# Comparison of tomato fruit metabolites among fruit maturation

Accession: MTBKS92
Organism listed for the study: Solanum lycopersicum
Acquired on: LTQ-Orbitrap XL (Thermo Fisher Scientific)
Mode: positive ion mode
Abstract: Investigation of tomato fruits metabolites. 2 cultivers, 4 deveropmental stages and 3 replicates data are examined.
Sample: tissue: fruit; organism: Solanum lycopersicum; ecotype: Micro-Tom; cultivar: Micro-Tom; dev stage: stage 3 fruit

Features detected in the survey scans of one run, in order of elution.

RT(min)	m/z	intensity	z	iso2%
28.17	273.295	3.7e4	3	-
28.17	189.757	3.6e4	-	-
28.17	189.767	3.5e4	-	-
28.19	195.088	1.6e5	-	-
28.19	369.025	1.4e5	-	-
28.19	855.160	1.4e5	1	18
28.19	398.055	7.0e4	-	-
28.19	370.022	6.6e4	1	-
28.19	198.892	6.4e4	-	-
28.19	154.022	6.0e4	-	-
28.19	366.026	5.6e4	-	-
28.19	189.746	4.5e4	-	-
28.19	189.740	4.5e4	-	-
28.19	123.044	4.2e4	-	-
28.22	583.091	6.9e4	1	-
28.22	411.048	5.9e4	-	-
28.22	567.113	5.8e4	-	-
28.22	577.947	4.0e4	-	-
28.22	376.016	3.5e4	-	-
28.24	273.093	2.9e5	-	-
28.24	273.107	1.3e5	-	-
28.24	578.043	4.1e4	-	-
28.26	599.058	1.8e5	1	-
28.26	273.205	4.2e4	-	-
28.28	602.311	9.7e4	1	-
28.28	327.367	4.4e4	-	-
28.30	504.280	6.5e4	1	-
28.32	358.066	6.8e4	1	-
28.32	235.175	3.5e4	-	-
28.37	195.088	1.8e5	-	-
28.37	371.993	7.2e4	-	-
28.53	1086.606	1.1e5	1	17
28.53	1069.579	6.6e4	1	24
28.53	1123.678	5.3e4	-	-
28.55	195.088	2.1e5	-	-
28.55	214.180	8.5e4	1	-
28.55	141.091	4.8e4	-	-
28.55	526.293	4.0e4	2	-
28.61	235.175	4.0e4	-	-
28.70	158.003	1.6e5	-	-
28.70	1034.553	5.5e4	1	16
28.81	123.080	7.1e4	-	-
28.92	578.405	5.9e4	1	-
28.94	235.176	5.8e4	-	-
28.94	183.102	4.1e4	-	-
28.97	227.128	4.3e4	-	-
29.00	171.149	1.6e5	1	-
29.00	177.034	3.7e4	-	-
29.00	664.442	3.5e4	1	-
29.03	122.096	5.6e4	-	-
29.17	195.088	2.1e5	-	-
29.20	235.186	5.0e4	-	-
29.23	584.275	6.6e4	1	-
29.44	201.008	1.4e5	-	-
29.47	169.086	6.4e4	-	-
29.50	627.207	1.3e5	1	-
29.53	226.180	1.8e5	-	-
29.56	195.088	2.1e5	-	-
29.62	637.338	3.5e4	2	-
29.74	371.316	3.9e4	-	-
29.86	232.191	4.1e4	-	-
29.95	195.088	2.1e5	-	-
29.95	318.191	4.3e4	-	-
30.19	834.376	4.1e4	-	-
30.29	739.426	6.1e4	1	-
30.44	235.185	5.3e4	-	-
30.44	235.175	5.2e4	-	-
30.44	235.186	4.2e4	-	-
30.44	181.065	4.0e4	-	-
30.50	857.324	4.2e4	1	-
30.50	199.075	4.0e4	-	-
30.68	195.088	2.1e5	-	-
30.68	678.182	3.8e4	1	-
30.80	235.186	4.4e4	-	-
30.83	235.175	3.9e4	-	-
30.86	643.276	3.8e4	1	-
30.99	173.154	5.6e4	-	-
31.02	195.088	2.1e5	-	-
31.02	294.264	3.6e4	-	-
31.08	266.233	9.9e4	1	-
31.24	661.287	8.1e4	1	-
31.27	645.292	5.3e4	1	-
31.58	885.374	7.7e4	1	-
31.58	1104.728	3.7e4	-	-
31.58	880.185	3.6e4	-	-
31.61	1103.225	3.8e4	-	-
31.64	379.038	3.1e5	-	-
31.64	121.555	2.5e5	-	-
31.64	121.416	1.6e5	-	-
31.64	1106.716	9.9e4	2	-
31.64	874.992	8.8e4	-	-
31.64	885.775	7.7e4	-	-
31.64	1458.983	7.6e4	-	-
31.64	1104.228	6.6e4	-	-
31.64	882.581	6.5e4	1	-
31.64	327.346	6.5e4	-	-
31.64	875.192	6.1e4	-	-
31.64	1103.977	5.6e4	2	-
31.64	1093.783	5.5e4	-	-
31.64	577.706	5.3e4	-	-
31.64	1098.977	5.2e4	2	-
31.64	1102.473	4.8e4	1	82
31.64	882.180	4.7e4	1	-
31.64	189.735	4.3e4	-	-
31.64	1093.687	4.2e4	3	-
31.64	189.739	4.1e4	-	-
31.64	1089.232	3.8e4	-	-
31.64	577.736	3.8e4	-	-
31.66	1106.466	9.1e4	2	-
31.66	121.582	8.8e4	-	-
31.66	879.384	5.2e4	-	-
31.66	882.381	4.6e4	-	-
31.68	1456.646	1.7e5	3	-
31.68	879.984	5.1e4	-	-
31.68	378.043	4.2e4	-	-
31.68	879.583	4.2e4	-	-
31.68	879.784	4.2e4	-	-
31.68	886.175	4.1e4	-	-
31.71	874.791	8.1e4	-	-
31.71	885.575	8.0e4	1	-
31.71	1099.228	7.2e4	-	-
31.71	834.407	6.9e4	2	-
31.71	327.330	6.4e4	-	-
31.71	874.591	6.1e4	1	-
31.71	1135.513	5.7e4	2	-
31.71	1102.974	5.1e4	-	-
31.71	885.976	4.8e4	-	-
31.71	198.868	4.4e4	-	-
31.71	1099.729	3.5e4	-	-
31.71	875.392	3.5e4	-	-
31.71	189.731	3.5e4	-	-
31.73	195.088	2.1e5	-	-
31.73	1135.763	8.1e4	1	-
31.73	1106.215	7.0e4	-	-
31.73	1136.264	4.9e4	-	-
31.73	882.781	4.6e4	-	-
31.73	600.295	3.6e4	-	-
31.81	818.914	1.9e5	-	-
31.81	722.359	6.4e4	-	-
31.84	382.029	7.0e4	-	-
31.86	819.415	8.9e4	-	-
31.86	427.378	4.1e4	-	-
31.89	811.418	3.1e5	1	-
31.89	536.758	5.1e4	-	-
31.89	151.035	3.7e4	-	-
31.92	1107.242	3.2e5	2	-
31.92	1106.991	1.5e5	-	-
31.92	1476.322	3.6e4	1	-
31.92	1475.987	3.6e4	1	-
32.03	113.964	4.1e4	-	-
32.21	195.088	2.2e5	-	-
32.42	199.180	3.8e4	-	-
32.45	235.185	4.3e4	-	-
32.48	1192.295	9.5e4	2	-
32.48	1192.546	8.9e4	2	-
32.48	954.238	8.1e4	-	-
32.48	954.838	3.5e4	-	-
32.51	954.438	7.1e4	-	-
32.51	954.639	5.2e4	-	-
32.54	1164.035	2.3e5	2	-
32.54	1163.784	1.9e5	2	-
32.54	931.429	1.4e5	1	-
32.54	931.629	1.0e5	-	-
32.54	811.919	1.0e5	-	-
32.54	931.830	8.8e4	-	-
32.54	931.229	7.8e4	1	-
32.54	1163.533	7.7e4	-	-
32.54	932.030	6.9e4	-	-
32.54	954.038	4.8e4	1	-
32.54	235.186	3.8e4	-	-
32.57	818.412	2.1e5	-	-
32.57	972.429	6.3e4	1	-
32.57	235.175	4.0e4	-	-
32.85	182.985	1.1e5	-	-
32.85	167.013	7.5e4	-	-
33.52	625.254	8.3e4	1	-
33.75	195.088	2.2e5	-	-
33.79	724.375	4.6e4	1	-
33.82	141.959	9.5e4	-	-
33.85	304.175	3.6e4	-	-
34.28	195.088	2.2e5	-	-
34.52	235.176	7.1e4	-	-
34.55	195.088	2.0e5	-	-
34.55	235.184	6.0e4	1	-
34.55	240.196	5.3e4	1	-
34.58	235.174	4.2e4	-	-
34.86	195.088	2.0e5	-	-
35.11	195.088	2.0e5	-	-
35.73	235.175	3.7e4	-	-
35.77	673.384	9.7e4	1	-
36.26	387.180	1.9e5	1	-
36.26	404.207	1.8e5	1	-
36.26	762.211	5.0e4	1	100
36.29	432.238	1.2e5	1	-
36.33	247.118	4.1e4	-	-
36.56	102.091	3.2e5	-	-
37.29	235.184	5.6e4	-	-
37.29	235.176	5.4e4	-	-
37.42	214.253	7.9e4	1	-
37.42	125.986	6.6e4	-	-
37.78	640.317	1.7e5	1	7
38.14	230.248	6.1e4	1	-
38.14	235.175	4.5e4	-	-
38.34	254.211	4.9e4	1	-
38.67	195.088	2.1e5	-	-
39.03	235.184	5.0e4	-	-
39.43	235.176	4.4e4	-	-
40.18	1118.723	2.5e5	-	-
40.25	247.118	1.9e5	1	-
40.25	443.233	1.6e5	1	-
40.51	235.174	4.1e4	-	-
40.90	235.184	4.2e4	-	-
41.02	102.091	3.3e5	-	-
41.02	790.242	8.4e4	1	85
41.06	415.211	2.8e5	1	3
41.06	432.238	2.5e5	1	-
41.09	460.269	1.7e5	1	-
41.12	181.122	4.9e4	-	-
41.22	213.149	9.3e4	1	-
41.48	235.175	4.0e4	-	-
41.65	518.324	5.2e4	1	-
41.91	237.187	4.4e4	-	-
42.18	195.088	1.8e5	-	-
42.18	332.279	4.0e4	1	-
42.47	518.324	5.3e4	-	-
42.57	102.091	3.4e5	-	-
42.67	102.091	3.3e5	-	-
42.67	235.187	3.9e4	-	-
42.74	235.176	4.8e4	-	-
42.87	195.088	1.9e5	-	-
43.14	235.184	5.6e4	-	-
43.14	235.176	4.7e4	-	-
43.27	102.091	3.2e5	-	-
43.27	415.211	8.5e4	1	-
43.34	278.248	3.7e4	-	-
43.57	352.321	3.9e4	1	-
43.63	235.175	4.2e4	-	-
43.66	102.091	3.0e5	-	-
43.90	478.293	9.6e4	1	-
43.90	1120.729	6.5e4	-	-
43.93	302.305	9.2e4	1	-
44.16	235.184	5.4e4	-	-
44.16	235.175	4.9e4	-	-
44.19	520.340	1.4e5	1	-
44.23	102.091	3.1e5	-	-
44.36	102.091	3.0e5	-	-
44.36	200.201	5.2e4	-	-
44.42	616.177	1.7e5	1	8
44.42	619.164	4.6e4	-	-
44.72	478.293	8.8e4	1	-
44.75	102.091	2.8e5	-	-
45.01	520.340	1.7e5	1	-
45.44	102.091	3.1e5	-	-
45.44	605.249	6.4e4	-	-
45.47	235.175	5.2e4	-	-
45.74	102.091	3.1e5	-	-
45.77	195.088	1.8e5	-	-
46.00	280.263	4.4e4	1	-
46.16	350.305	3.7e4	1	-
46.16	235.176	3.7e4	-	-
46.33	454.293	7.1e4	1	-
46.56	102.091	3.1e5	-	-
46.66	496.340	1.7e5	1	-
46.76	235.184	5.9e4	-	-
46.89	251.201	3.8e4	1	-
46.92	102.091	2.7e5	-	-
46.92	235.175	5.3e4	-	-
47.12	450.285	1.4e5	1	-
47.15	235.176	4.4e4	-	-
47.19	102.091	3.0e5	-	-
47.19	226.217	1.2e5	1	-
47.22	235.175	5.2e4	-	-
47.22	235.186	5.1e4	-	-
47.58	235.176	5.6e4	-	-
47.62	102.091	3.3e5	-	-
47.62	350.305	3.7e4	1	-
48.01	368.316	5.7e4	1	-
48.14	102.091	3.3e5	-	-
48.43	1119.726	1.8e5	-	-
48.53	102.091	2.6e5	-	-
48.60	235.175	4.0e4	-	-
48.64	235.174	3.6e4	-	-
49.07	102.091	2.8e5	-	-
49.64	195.088	1.5e5	-	-
49.70	235.175	4.3e4	-	-
49.83	235.184	6.9e4	1	-
49.83	235.176	5.4e4	-	-
49.83	609.295	3.7e4	-	-
49.90	102.091	2.7e5	-	-
50.04	102.091	2.6e5	-	-
50.31	235.175	4.6e4	-	-
50.87	370.332	4.7e4	1	-
50.97	102.091	2.6e5	-	-
51.07	682.401	1.8e5	1	7
51.07	247.118	1.7e5	1	-
51.14	372.347	7.4e4	1	-
51.14	235.175	5.6e4	-	-
51.17	235.177	6.0e4	-	-
51.17	235.184	4.4e4	-	-
51.64	843.454	3.6e4	-	-
51.67	102.091	2.5e5	-	-
51.67	1102.699	1.6e5	-	-
51.80	235.184	7.8e4	-	-
51.80	235.176	5.7e4	-	-
52.01	102.091	2.4e5	-	-
52.01	235.176	4.6e4	-	-
52.37	235.175	4.7e4	-	-
52.37	370.332	3.6e4	1	-
52.40	279.159	3.6e4	1	-
52.43	149.023	3.5e4	-	-
52.57	766.531	4.8e4	1	-
52.57	297.082	3.5e4	-	-
52.60	389.112	7.5e4	1	20
52.63	102.091	2.9e5	-	-
52.63	722.505	6.2e4	1	-
52.67	235.184	6.8e4	-	-
52.67	235.176	5.1e4	-	-
52.73	710.396	6.4e4	1	-
52.77	678.479	6.1e4	1	-
52.83	776.573	3.5e4	1	-
52.87	634.452	6.5e4	1	-
52.87	235.186	4.0e4	-	-
52.90	732.547	9.3e4	1	9
53.00	590.426	4.4e4	1	-
53.00	235.175	4.1e4	-	-
53.07	688.521	1.7e5	1	7
53.16	644.494	2.6e5	1	7
53.23	235.176	3.8e4	-	-
53.26	600.468	3.3e5	1	5
53.56	283.175	4.8e4	1	-
53.62	451.363	3.8e4	1	-
53.66	407.337	5.2e4	-	-
53.66	154.990	3.6e4	-	-
53.69	424.363	2.9e5	1	2
53.76	239.149	4.6e4	-	-
53.79	380.337	1.3e5	-	-
53.82	235.176	6.0e4	-	-
53.82	336.311	5.3e4	1	-
53.82	151.096	4.8e4	-	-
53.86	195.123	5.2e4	-	-
53.89	363.310	1.1e5	-	-
53.89	319.284	4.7e4	-	-
53.96	235.185	5.7e4	-	-
54.06	132.004	7.3e4	-	-
54.19	1101.696	2.4e5	-	-
54.19	1103.703	5.8e4	-	-
54.22	504.324	5.9e4	1	-
54.29	487.297	5.1e4	1	-
54.75	242.248	4.1e4	-	-
54.85	124.015	4.7e4	-	-
54.88	102.091	2.8e5	-	-
54.88	424.363	1.7e5	-	-
54.91	407.337	5.6e4	1	-
54.95	247.118	6.1e4	1	-
54.98	425.366	4.4e4	-	-
55.01	363.310	1.3e5	1	-
55.01	319.284	1.3e5	1	-
55.01	380.337	1.1e5	1	-
55.01	235.177	7.6e4	-	-
55.04	336.311	9.0e4	1	-
55.17	275.258	4.0e4	-	-
55.44	254.248	9.0e4	1	-
55.44	235.175	4.1e4	-	-
55.51	327.271	4.4e4	-	-
55.85	235.175	3.6e4	-	-
56.09	336.326	1.3e5	1	-
56.09	790.589	1.2e5	1	11
56.15	235.175	3.7e4	-	-
56.19	746.562	3.2e5	1	9
56.19	102.091	2.0e5	-	-
56.28	235.176	3.8e4	-	-
56.31	685.510	3.6e4	1	-
56.35	368.316	5.0e4	-	-
56.56	641.483	5.6e4	1	-
56.71	147.031	8.2e4	-	-
56.76	635.413	4.3e4	-	-
56.76	415.254	3.5e4	1	-
56.79	597.457	7.2e4	-	-
56.82	371.228	5.7e4	1	-
56.88	553.431	9.4e4	1	-
56.91	102.091	2.2e5	-	-
56.91	235.185	5.1e4	-	-
56.94	591.387	5.7e4	1	-
57.00	263.237	5.5e4	1	-
57.00	235.176	3.9e4	-	-
57.03	327.201	8.9e4	1	-
57.03	547.360	4.6e4	1	-
57.05	509.405	1.0e5	1	-
57.23	283.175	1.4e5	1	-
57.23	465.378	1.2e5	1	-
57.23	503.334	4.5e4	1	-
57.23	235.185	3.9e4	-	-
57.32	466.410	4.0e4	1	-
57.41	239.149	1.3e5	-	-
57.45	336.326	2.8e5	1	3
57.45	421.352	1.8e5	1	-
57.45	235.176	5.4e4	-	-
57.48	235.184	6.5e4	-	-
57.48	459.308	4.2e4	1	-
57.54	102.091	2.1e5	-	-
